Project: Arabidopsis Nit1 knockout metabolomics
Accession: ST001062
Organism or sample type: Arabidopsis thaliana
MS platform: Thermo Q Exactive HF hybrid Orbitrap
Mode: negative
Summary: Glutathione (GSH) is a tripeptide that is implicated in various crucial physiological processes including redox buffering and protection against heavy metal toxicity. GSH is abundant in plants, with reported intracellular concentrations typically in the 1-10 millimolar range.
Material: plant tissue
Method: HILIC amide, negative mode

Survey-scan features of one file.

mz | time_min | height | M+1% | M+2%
128.9585 | 7.53 | 7.0e5 | - | -
363.1163 | 7.53 | 6.7e5 | 12 | -
111.0076 | 7.53 | 3.7e5 | - | -
129.9751 | 7.53 | 3.2e5 | - | -
310.0419 | 7.53 | 2.8e5 | - | -
346.1258 | 7.53 | 2.7e5 | 19 | -
154.9977 | 7.53 | 2.3e5 | - | -
272.0626 | 7.54 | 2.8e6 | 8 | 2
245.0434 | 7.54 | 4.9e5 | - | -
359.0988 | 7.54 | 4.1e5 | 19 | -
325.0779 | 7.54 | 3.7e5 | - | -
133.0496 | 7.56 | 1.8e6 | - | -
260.0026 | 7.56 | 3.7e5 | - | -
87.0075 | 7.57 | 1.1e6 | - | -
101.0232 | 7.57 | 2.7e6 | - | -
131.0339 | 7.57 | 5.7e5 | - | -
255.0723 | 7.58 | 2.6e5 | - | -
105.0181 | 7.59 | 1.5e6 | - | -
133.0132 | 7.59 | 6.7e5 | - | -
384.9358 | 7.59 | 4.4e5 | - | -
452.9232 | 7.59 | 3.2e5 | - | -
248.9605 | 7.60 | 1.6e6 | - | -
180.9723 | 7.60 | 1.1e6 | - | -
316.9481 | 7.60 | 9.1e5 | - | -
572.0168 | 7.60 | 7.2e5 | 21 | -
116.0705 | 7.60 | 6.4e5 | - | -
384.0796 | 7.60 | 6.4e5 | 17 | -
296.1353 | 7.60 | 5.4e5 | - | -
272.9607 | 7.60 | 5.1e5 | - | -
231.0494 | 7.60 | 3.7e5 | - | -
177.0398 | 7.60 | 3.6e5 | - | -
184.0585 | 7.60 | 3.5e5 | - | -
214.0329 | 7.60 | 3.2e5 | - | -
340.9480 | 7.60 | 3.1e5 | - | -
217.0339 | 7.60 | 2.4e5 | - | -
125.0233 | 7.60 | 2.3e5 | - | -
161.0447 | 7.60 | 3.7e6 | 7 | -
343.1248 | 7.60 | 3.5e6 | 12 | -
209.0663 | 7.60 | 3.0e6 | - | -
181.0711 | 7.60 | 3.0e6 | 9 | -
297.1193 | 7.60 | 2.5e6 | 13 | -
143.0340 | 7.60 | 2.4e6 | 8 | -
99.0076 | 7.60 | 1.9e6 | - | -
243.0122 | 7.60 | 1.5e6 | 7 | -
131.0339 | 7.60 | 1.5e6 | - | -
219.0143 | 7.60 | 1.3e6 | - | -
309.1127 | 7.60 | 1.0e6 | 22 | -
207.0506 | 7.60 | 9.2e5 | - | -
203.0192 | 7.60 | 9.0e5 | - | -
196.0222 | 7.60 | 6.9e5 | - | -
250.9785 | 7.60 | 5.8e5 | - | -
490.0134 | 7.60 | 5.5e5 | 19 | -
391.1226 | 7.60 | 4.5e5 | - | -
95.0126 | 7.60 | 4.3e5 | - | -
190.0352 | 7.60 | 4.0e5 | - | -
238.0697 | 7.60 | 3.5e5 | - | -
227.0770 | 7.60 | 3.1e5 | - | -
237.0251 | 7.60 | 3.0e5 | - | -
83.0126 | 7.60 | 2.9e5 | - | -
247.0458 | 7.60 | 2.8e5 | - | -
332.9819 | 7.60 | 2.6e5 | - | -
182.9904 | 7.61 | 3.4e6 | 6 | -
308.0990 | 7.61 | 2.0e6 | 14 | -
133.0496 | 7.61 | 1.4e6 | - | -
174.0163 | 7.61 | 1.1e6 | - | -
326.1095 | 7.61 | 8.0e5 | - | -
129.0375 | 7.61 | 5.8e5 | - | -
109.0102 | 7.61 | 5.3e5 | - | -
313.1303 | 7.61 | 4.3e5 | - | -
109.0125 | 7.61 | 2.6e5 | - | -
294.1198 | 7.61 | 2.5e5 | - | -
73.0282 | 7.61 | 2.5e5 | - | -
228.0511 | 7.61 | 2.4e5 | - | -
133.0656 | 7.62 | 1.7e6 | - | -
146.0449 | 7.62 | 1.4e6 | - | -
111.0076 | 7.62 | 1.1e6 | - | -
242.0517 | 7.62 | 1.1e6 | - | -
193.0348 | 7.62 | 7.8e5 | - | -
285.0829 | 7.62 | 7.4e5 | - | -
320.0625 | 7.62 | 6.5e5 | - | -
223.0282 | 7.62 | 6.3e5 | - | -
254.0153 | 7.62 | 6.0e5 | - | -
160.0606 | 7.62 | 4.7e5 | - | -
150.0480 | 7.62 | 4.3e5 | - | -
236.0048 | 7.62 | 2.6e5 | - | -
295.0672 | 7.63 | 1.9e6 | 9 | -
357.0831 | 7.63 | 1.6e6 | 22 | -
216.0510 | 7.63 | 1.0e6 | - | -
289.0204 | 7.63 | 6.4e5 | - | -
177.8877 | 7.63 | 3.5e5 | - | -
307.0312 | 7.63 | 3.2e5 | - | -
241.0717 | 7.63 | 3.1e5 | - | -
87.0075 | 7.63 | 3.5e6 | 3 | -
325.0568 | 7.63 | 3.0e6 | 14 | -
188.0558 | 7.63 | 2.0e6 | - | -
189.0762 | 7.63 | 1.3e6 | - | -
209.0447 | 7.63 | 1.1e6 | - | -
383.0987 | 7.63 | 8.6e5 | 9 | -
216.0875 | 7.63 | 5.4e5 | - | -
244.0462 | 7.63 | 5.0e5 | - | -
339.0934 | 7.63 | 4.4e5 | - | -
130.0862 | 7.63 | 4.4e5 | - | -
289.0930 | 7.63 | 3.8e5 | - | -
219.0507 | 7.63 | 3.4e5 | - | -
132.0291 | 7.63 | 3.3e5 | - | -
339.1088 | 7.63 | 3.3e5 | - | -
206.0817 | 7.63 | 3.2e5 | - | -
371.0622 | 7.63 | 2.6e5 | - | -
103.0389 | 7.63 | 2.6e5 | - | -
574.0348 | 7.63 | 2.5e5 | - | -
171.0290 | 7.63 | 2.4e5 | - | -
313.0934 | 7.63 | 2.3e5 | - | -
85.0282 | 7.64 | 2.6e6 | 4 | -
172.0245 | 7.64 | 2.3e6 | 6 | -
91.0024 | 7.64 | 1.8e6 | - | -
142.0499 | 7.64 | 1.2e6 | - | -
158.0815 | 7.64 | 9.2e5 | - | -
114.0549 | 7.64 | 4.7e5 | - | -
323.0409 | 7.64 | 2.8e5 | - | -
152.9855 | 7.64 | 2.7e5 | - | -
100.0392 | 7.64 | 2.4e5 | - | -
177.8856 | 7.64 | 2.3e5 | - | -
111.0076 | 7.65 | 2.3e6 | - | -
227.0195 | 7.65 | 3.4e5 | - | -
414.0683 | 7.66 | 1.5e6 | 20 | -
355.0886 | 7.66 | 1.4e6 | - | -
392.1203 | 7.66 | 1.3e6 | - | -
499.1674 | 7.66 | 1.0e6 | - | -
501.0894 | 7.66 | 9.5e5 | 12 | -
361.0676 | 7.66 | 9.0e5 | 44 | -
167.0202 | 7.66 | 8.3e5 | - | -
174.0403 | 7.66 | 7.5e5 | - | -
373.0780 | 7.66 | 6.5e5 | - | -
252.9964 | 7.66 | 6.1e5 | - | -
723.1433 | 7.66 | 6.1e5 | - | -
116.0706 | 7.66 | 5.5e5 | - | -
362.0730 | 7.66 | 4.4e5 | - | -
321.0464 | 7.66 | 4.3e5 | - | -
117.0182 | 7.66 | 4.0e5 | - | -
144.0655 | 7.66 | 3.8e5 | - | -
174.3904 | 7.66 | 3.8e5 | - | -
160.0244 | 7.66 | 3.7e5 | - | -
313.0181 | 7.66 | 3.0e5 | - | -
161.0082 | 7.66 | 2.9e5 | - | -
367.0883 | 7.66 | 2.7e5 | - | -
287.0774 | 7.66 | 2.3e5 | - | -
367.0518 | 7.66 | 7.7e5 | - | -
167.0166 | 7.66 | 2.4e5 | - | -
325.0778 | 7.67 | 8.0e5 | - | -
361.0546 | 7.67 | 6.7e5 | - | -
97.0105 | 7.67 | 6.6e5 | - | -
260.0027 | 7.67 | 3.5e5 | - | -
199.9807 | 7.67 | 2.3e5 | - | -
185.0214 | 7.68 | 3.5e6 | 3 | -
238.0208 | 7.68 | 7.3e5 | - | -
72.9918 | 7.68 | 6.4e5 | - | -
244.0286 | 7.68 | 4.6e5 | - | -
193.0711 | 7.68 | 3.6e5 | - | -
213.0401 | 7.68 | 3.2e5 | - | -
211.0010 | 7.68 | 2.7e5 | - | -
144.0293 | 7.68 | 2.2e5 | - | -
191.0555 | 7.68 | 2.1e6 | 7 | -
242.0518 | 7.68 | 1.3e6 | - | -
360.1148 | 7.68 | 9.7e5 | - | -
215.0324 | 7.68 | 4.8e5 | - | -
164.0638 | 7.68 | 3.0e5 | - | -
254.0155 | 7.69 | 2.8e6 | 6 | -
146.9650 | 7.69 | 2.3e6 | - | -
315.0937 | 7.69 | 1.4e6 | - | -
299.0986 | 7.69 | 1.2e6 | 10 | -
316.0886 | 7.69 | 1.2e6 | - | -
253.0931 | 7.69 | 4.4e5 | - | -
248.0600 | 7.69 | 3.5e5 | - | -
275.0543 | 7.69 | 3.1e5 | - | -
255.0722 | 7.69 | 2.6e5 | - | -
189.9964 | 7.69 | 2.3e5 | - | -
302.0731 | 7.70 | 3.3e6 | 8 | -
209.0663 | 7.70 | 3.1e6 | 7 | -
97.0106 | 7.70 | 2.9e6 | - | -
129.9903 | 7.70 | 2.1e6 | - | -
174.0224 | 7.70 | 1.1e6 | - | -
218.0491 | 7.70 | 9.2e5 | - | -
359.1199 | 7.70 | 8.3e5 | - | -
114.0009 | 7.70 | 5.5e5 | - | -
236.0047 | 7.70 | 5.4e5 | - | -
232.0650 | 7.70 | 4.7e5 | - | -
373.1355 | 7.70 | 3.9e5 | - | -
226.9962 | 7.70 | 3.9e5 | - | -
283.0674 | 7.70 | 3.3e5 | - | -
132.9955 | 7.70 | 3.3e5 | - | -
239.0772 | 7.70 | 2.7e5 | - | -
68.0153 | 7.70 | 2.4e5 | - | -
139.0213 | 7.71 | 3.6e5 | - | -
191.0355 | 7.71 | 2.7e5 | - | -
202.0176 | 7.72 | 1.9e6 | 4 | -
273.0443 | 7.72 | 3.8e5 | - | -
105.0182 | 7.73 | 1.3e6 | - | -
309.1194 | 7.73 | 8.3e5 | 11 | -
132.0657 | 7.73 | 4.2e5 | - | -
500.1419 | 7.73 | 3.2e5 | 21 | -
133.0409 | 7.74 | 9.0e5 | - | -
154.9978 | 7.74 | 4.8e5 | - | -
103.0025 | 7.74 | 4.7e5 | - | -
215.0194 | 7.74 | 3.1e5 | - | -
309.0466 | 7.74 | 2.6e5 | - | -
260.0236 | 7.75 | 3.8e5 | 8 | -
134.0166 | 7.75 | 4.0e6 | - | -
175.0354 | 7.76 | 2.4e5 | - | -
217.9915 | 7.77 | 1.8e6 | - | -
535.1134 | 7.77 | 7.5e5 | 20 | -
101.0232 | 7.77 | 6.5e5 | - | -
91.0025 | 7.78 | 1.8e6 | - | -
289.0180 | 7.78 | 1.1e6 | 10 | -
130.0498 | 7.78 | 3.2e5 | - | -
304.9919 | 7.78 | 2.2e5 | - | -
159.0402 | 7.79 | 5.1e5 | - | -
91.0025 | 7.79 | 2.0e6 | 3 | -
132.9841 | 7.79 | 7.5e5 | - | -
130.0500 | 7.80 | 1.1e6 | 7 | -
519.0819 | 7.80 | 2.6e5 | 24 | -
88.0392 | 7.80 | 2.4e5 | - | -
161.0447 | 7.82 | 1.0e6 | 7 | -
132.9859 | 7.82 | 8.6e5 | - | -
205.0350 | 7.82 | 4.3e5 | 10 | -
225.0167 | 7.82 | 4.1e5 | - | -
119.0339 | 7.82 | 7.6e5 | 3 | -
135.0287 | 7.83 | 7.5e5 | - | -
314.0885 | 7.83 | 5.1e5 | 14 | -
270.0985 | 7.83 | 4.1e5 | - | -
133.0424 | 7.84 | 7.2e5 | - | -
435.1348 | 7.85 | 5.2e5 | 21 | -
225.0039 | 7.85 | 2.3e6 | 11 | -
133.0083 | 7.85 | 6.6e5 | - | -
146.9650 | 7.86 | 5.4e5 | - | -
269.0704 | 7.86 | 2.3e5 | - | -
173.0084 | 7.87 | 1.0e6 | 7 | -
174.0401 | 7.87 | 2.9e5 | - | -
353.0993 | 7.88 | 3.6e5 | 21 | -
594.1687 | 7.88 | 3.5e5 | 22 | -
506.1521 | 7.88 | 3.2e5 | 20 | -
523.1421 | 7.88 | 2.4e5 | - | -
89.0233 | 7.90 | 7.0e5 | - | -
101.0232 | 7.90 | 5.1e5 | - | -
337.0780 | 7.90 | 4.0e5 | 16 | -
337.0447 | 7.91 | 2.7e5 | - | -
133.0424 | 7.92 | 6.7e5 | - | -
340.0524 | 7.95 | 1.8e6 | 9 | -
411.0786 | 7.95 | 2.3e5 | - | -
91.0025 | 7.96 | 1.9e6 | - | -
130.0500 | 7.97 | 1.9e6 | - | -
91.0580 | 7.97 | 8.8e5 | - | -
132.5921 | 7.97 | 5.4e5 | - | -
133.4355 | 7.97 | 5.3e5 | - | -
131.1584 | 7.97 | 3.0e5 | - | -
129.9746 | 7.97 | 2.4e5 | - | -
252.0549 | 7.97 | 2.4e5 | - | -
75.0075 | 7.97 | 2.2e5 | - | -
287.0524 | 7.98 | 3.2e6 | 11 | -
71.0125 | 7.98 | 2.7e6 | - | -
89.0232 | 7.98 | 2.7e6 | 2 | -
163.0604 | 7.98 | 2.6e6 | 4 | -
146.9650 | 7.98 | 2.2e6 | - | -
207.0507 | 7.98 | 1.6e6 | 8 | 17
191.0555 | 7.98 | 1.4e6 | - | -
72.9918 | 7.98 | 1.4e6 | - | -
112.9845 | 7.98 | 1.1e6 | - | -
163.0240 | 7.98 | 1.1e6 | - | -
111.0188 | 7.98 | 9.6e5 | - | -
179.0013 | 7.98 | 7.2e5 | - | -
105.0182 | 7.98 | 6.9e5 | - | -
175.0605 | 7.98 | 6.4e5 | 13 | -
325.0568 | 7.98 | 4.4e5 | - | -
117.0182 | 7.98 | 4.0e5 | - | -
103.0025 | 7.98 | 3.9e5 | - | -
277.0547 | 7.98 | 3.5e5 | - | -
220.0073 | 7.98 | 3.4e5 | - | -
131.1598 | 7.98 | 3.3e5 | - | -
249.0616 | 7.98 | 3.2e5 | - | -
202.0719 | 7.98 | 3.0e5 | - | -
144.0294 | 7.98 | 2.9e5 | - | -
373.0992 | 7.98 | 2.6e5 | - | -
218.0304 | 7.98 | 2.6e5 | - | -
85.0283 | 7.98 | 2.4e5 | - | -
215.1148 | 7.98 | 2.3e5 | - | -
294.0446 | 7.98 | 8.5e5 | - | -
679.1716 | 7.98 | 4.1e5 | 68 | -
254.0155 | 7.98 | 3.8e5 | - | -
308.9923 | 7.98 | 2.7e5 | - | -
211.0010 | 7.98 | 2.5e5 | - | -
135.0179 | 8.01 | 1.6e6 | - | -
112.9845 | 8.01 | 7.0e5 | - | -
91.0025 | 8.02 | 1.9e6 | - | -
365.0705 | 8.02 | 3.0e5 | - | -
493.1782 | 8.04 | 3.5e5 | 25 | -
133.0401 | 8.05 | 7.0e5 | - | -
159.0766 | 8.05 | 5.0e5 | - | -
599.1334 | 8.05 | 2.3e6 | 24 | 11
329.1093 | 8.05 | 2.2e6 | 12 | 2
523.0802 | 8.05 | 1.7e6 | 20 | 6
283.1037 | 8.05 | 1.7e6 | 11 | -
389.0587 | 8.05 | 1.4e6 | 12 | 6
346.0993 | 8.05 | 1.2e6 | 12 | -
425.0354 | 8.05 | 1.0e6 | 12 | 41
581.0861 | 8.05 | 1.0e6 | 21 | 11
555.1068 | 8.05 | 3.4e5 | 19 | -
503.0515 | 8.05 | 3.3e5 | 17 | -
227.0050 | 8.05 | 3.0e5 | - | -
525.0968 | 8.05 | 2.6e5 | 27 | -
210.0074 | 8.07 | 1.6e6 | 5 | 5
600.0748 | 8.07 | 3.0e5 | - | -
302.0732 | 8.08 | 2.7e6 | 9 | 6
239.0772 | 8.08 | 1.7e6 | 11 | -
449.1517 | 8.08 | 8.6e5 | 17 | -
101.0232 | 8.08 | 8.5e5 | - | -
501.0514 | 8.08 | 6.5e5 | 13 | -
275.0543 | 8.08 | 4.2e5 | - | -
113.0233 | 8.08 | 2.5e5 | - | -
131.0340 | 8.08 | 2.4e5 | - | -
91.0024 | 8.09 | 1.8e6 | 3 | -
351.0703 | 8.09 | 3.2e5 | - | -
110.9841 | 8.09 | 8.6e5 | - | -
133.0394 | 8.10 | 7.1e5 | - | -
551.1086 | 8.10 | 4.5e5 | 24 | -
91.0025 | 8.12 | 1.9e6 | 3 | -
133.0072 | 8.12 | 1.5e6 | - | -
358.1360 | 8.12 | 3.0e5 | - | -
305.0451 | 8.12 | 3.0e5 | - | -
74.0234 | 8.13 | 3.3e6 | 2 | -
135.0174 | 8.13 | 2.7e6 | 6 | 3
225.0039 | 8.13 | 2.4e6 | - | -
133.0412 | 8.13 | 2.2e6 | 5 | -
71.0125 | 8.13 | 1.9e6 | 2 | -
146.9650 | 8.13 | 1.8e6 | - | -
133.0190 | 8.13 | 1.7e6 | - | -
129.0183 | 8.13 | 1.6e6 | - | -
110.9841 | 8.13 | 1.6e6 | - | -
72.9918 | 8.13 | 1.4e6 | - | -
223.0283 | 8.13 | 1.4e6 | - | -
133.0084 | 8.13 | 1.2e6 | - | -
204.0873 | 8.13 | 9.7e5 | - | -
163.0604 | 8.13 | 9.5e5 | 5 | -
173.0925 | 8.13 | 9.2e5 | - | -
133.0054 | 8.13 | 6.7e5 | - | -
78.9578 | 8.13 | 6.0e5 | - | -
186.0377 | 8.13 | 5.7e5 | - | -
325.0568 | 8.13 | 5.4e5 | 11 | -
72.0078 | 8.13 | 5.2e5 | - | -
419.1411 | 8.13 | 4.9e5 | - | -
175.0605 | 8.13 | 4.7e5 | - | -
195.9624 | 8.13 | 4.6e5 | - | -
254.0155 | 8.13 | 3.8e5 | - | -
252.0255 | 8.13 | 3.3e5 | - | -
308.9923 | 8.13 | 3.2e5 | - | -
111.0076 | 8.13 | 3.0e5 | - | -
119.0469 | 8.13 | 2.9e5 | - | -
375.1147 | 8.13 | 2.9e5 | - | -
133.0256 | 8.13 | 2.7e5 | - | -
258.9792 | 8.13 | 2.6e5 | - | -
131.1585 | 8.13 | 2.6e5 | - | -
85.0282 | 8.13 | 2.5e5 | - | -
259.0913 | 8.14 | 1.6e6 | 10 | -
132.9863 | 8.14 | 1.6e6 | - | -
203.0282 | 8.14 | 8.3e5 | - | -
189.0036 | 8.14 | 5.6e5 | - | -
275.0655 | 8.14 | 5.4e5 | 8 | -
207.0142 | 8.14 | 4.6e5 | - | -
230.0433 | 8.14 | 3.3e5 | - | -
248.9219 | 8.14 | 2.4e5 | - | -
208.0611 | 8.15 | 2.2e6 | - | -
203.1033 | 8.15 | 3.9e5 | - | -
132.9839 | 8.15 | 1.1e6 | - | -
568.0842 | 8.15 | 4.1e5 | - | -
304.0343 | 8.15 | 3.2e5 | - | -
226.0073 | 8.15 | 2.3e5 | - | -
133.0172 | 8.16 | 2.1e6 | - | -
161.0447 | 8.16 | 2.1e6 | 7 | -
119.0338 | 8.16 | 1.7e6 | - | -
286.0571 | 8.16 | 2.4e5 | - | -
99.0076 | 8.16 | 2.4e5 | - | -
332.0838 | 8.16 | 2.3e5 | - | -
91.0025 | 8.17 | 1.8e6 | - | -
133.0427 | 8.18 | 5.4e5 | - | -
182.0564 | 8.18 | 5.4e5 | - | -
217.9915 | 8.19 | 1.7e6 | - | -
289.0180 | 8.21 | 4.5e5 | 8 | -
231.0985 | 8.22 | 7.2e5 | 11 | -
116.0342 | 8.22 | 5.5e5 | - | -
132.0657 | 8.22 | 3.3e5 | - | -
91.0024 | 8.24 | 2.0e6 | - | -
116.0342 | 8.24 | 1.4e6 | 5 | -
110.9841 | 8.24 | 3.0e5 | - | -
452.0542 | 8.24 | 2.8e5 | 15 | -
300.0727 | 8.24 | 1.4e6 | 15 | -
256.0828 | 8.24 | 1.1e6 | 11 | -
112.9845 | 8.24 | 5.7e5 | - | -
271.0687 | 8.24 | 5.7e5 | - | -
317.0627 | 8.24 | 3.8e5 | - | -
88.0391 | 8.24 | 2.8e5 | - | -
273.0731 | 8.24 | 2.5e5 | - | -
255.0545 | 8.26 | 8.3e5 | 8 | -
